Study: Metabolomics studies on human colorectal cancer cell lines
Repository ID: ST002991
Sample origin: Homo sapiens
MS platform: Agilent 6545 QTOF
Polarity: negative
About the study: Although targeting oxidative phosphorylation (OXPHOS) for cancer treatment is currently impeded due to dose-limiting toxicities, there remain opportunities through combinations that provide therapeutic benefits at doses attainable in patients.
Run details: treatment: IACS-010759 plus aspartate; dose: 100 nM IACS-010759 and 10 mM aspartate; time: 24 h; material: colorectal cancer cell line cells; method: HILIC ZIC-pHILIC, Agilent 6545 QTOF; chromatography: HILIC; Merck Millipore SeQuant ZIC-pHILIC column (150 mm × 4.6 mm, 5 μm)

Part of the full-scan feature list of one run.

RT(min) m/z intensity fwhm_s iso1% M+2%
2.09 344.042 1.4e4 10 23 -
2.09 617.165 1.3e4 5 35 -
2.09 716.605 1.3e4 5 - -
2.09 477.730 1.3e4 5 99 -
2.09 516.570 1.3e4 4 - -
2.09 426.083 1.2e4 4 - -
2.09 390.107 1.2e4 4 - -
2.09 507.564 1.2e4 6 - -
2.09 652.087 1.2e4 8 - -
2.09 164.035 1.1e4 12 - -
2.09 347.125 1.0e4 8 - -
2.09 835.157 1.0e4 7 - -
2.09 483.735 1.0e4 5 60 -
2.09 298.036 9.9e3 7 - -
2.09 1017.134 9.2e3 5 - -
2.10 252.034 4.4e4 13 - -
2.10 508.108 1.1e4 6 - -
2.12 252.998 1.9e4 16 - -
2.87 131.013 1.3e4 51 - -
2.89 435.106 1.1e4 5 - -
2.94 352.076 9.8e3 55 - -
3.08 904.617 1.6e4 9 52 -
3.10 778.513 4.1e4 13 - -
3.10 906.631 9.9e3 11 62 26
3.12 888.608 1.8e4 19 59 -
3.13 779.515 1.7e4 15 50 18
3.19 883.531 2.3e4 22 51 -
3.19 889.570 1.3e4 21 - -
3.20 865.499 2.2e4 18 56 -
3.20 909.546 9.9e3 19 57 -
3.21 885.547 6.1e4 21 - -
3.21 791.482 1.0e4 11 - -
3.22 863.564 1.0e5 21 47 18
3.22 473.281 6.7e4 22 - -
3.22 887.562 4.7e4 21 46 -
3.22 833.517 3.3e4 23 73 -
3.22 867.525 1.0e4 21 - -
3.22 465.303 9.6e3 20 36 -
3.23 835.532 9.1e4 23 55 18
3.23 747.516 3.0e4 34 - -
3.23 745.499 1.7e4 20 - -
3.23 859.531 1.5e4 22 62 -
3.24 861.547 4.9e4 22 48 -
3.24 760.512 4.8e4 33 47 -
3.24 773.532 3.4e4 22 - -
3.24 886.552 3.1e4 22 - -
3.24 807.500 2.1e4 25 57 24
3.24 786.527 2.0e4 31 49 -
3.24 655.420 1.5e4 18 46 -
3.25 788.543 7.2e4 32 45 -
3.25 473.306 3.4e4 22 30 -
3.25 474.284 2.0e4 20 - -
3.25 915.595 1.1e4 17 63 -
3.25 857.516 9.3e3 22 - -
3.26 529.461 1.3e4 24 - -
3.28 732.482 1.1e4 32 - -
3.28 776.548 1.1e4 47 46 -
3.29 774.539 2.7e4 33 48 -
3.29 772.527 1.7e4 38 - -
3.29 563.550 1.6e4 28 - -
3.29 473.399 1.4e4 26 - -
3.30 339.199 2.2e4 35 23 -
3.30 253.234 1.8e4 30 20 -
3.30 537.508 1.7e4 26 - -
3.30 535.518 1.2e4 27 - -
3.30 723.514 1.1e4 43 - -
3.30 339.222 1.1e4 41 - -
3.30 762.519 1.1e4 40 - -
3.31 748.525 4.7e4 38 45 -
3.31 646.613 4.5e4 28 46 -
3.31 253.216 3.8e4 30 18 -
3.31 726.541 1.5e4 45 72 40
3.32 281.247 7.1e4 30 21 -
3.32 746.512 4.1e4 38 - -
3.32 281.267 3.4e4 29 - -
3.32 648.627 2.2e4 28 43 -
3.33 742.536 4.4e4 46 - -
3.33 744.552 2.7e4 53 52 -
3.33 832.601 1.6e4 47 57 38
3.33 699.501 1.1e4 38 - -
3.34 536.506 4.4e4 27 - -
3.34 780.569 1.6e4 54 44 17
3.34 538.518 1.3e4 29 - -
3.36 846.584 8.4e4 45 48 25
3.36 818.553 8.1e4 48 65 -
3.36 716.554 2.4e4 9 - -
3.36 722.510 2.3e4 45 - -
3.36 715.565 1.4e4 31 - -
3.36 701.529 9.4e3 47 - -
3.37 766.532 4.4e4 50 44 18
3.37 716.522 4.3e4 48 45 14
3.37 325.183 3.4e4 39 - -
3.37 743.541 2.0e4 45 - -
3.37 325.204 1.7e4 30 25 -
3.37 720.495 1.5e4 39 - -
3.37 844.570 1.0e4 47 55 -
3.38 792.539 1.1e5 50 - -
3.38 794.551 3.8e4 53 42 14
3.38 790.532 3.3e4 46 49 -
3.38 778.555 3.1e4 54 48 -
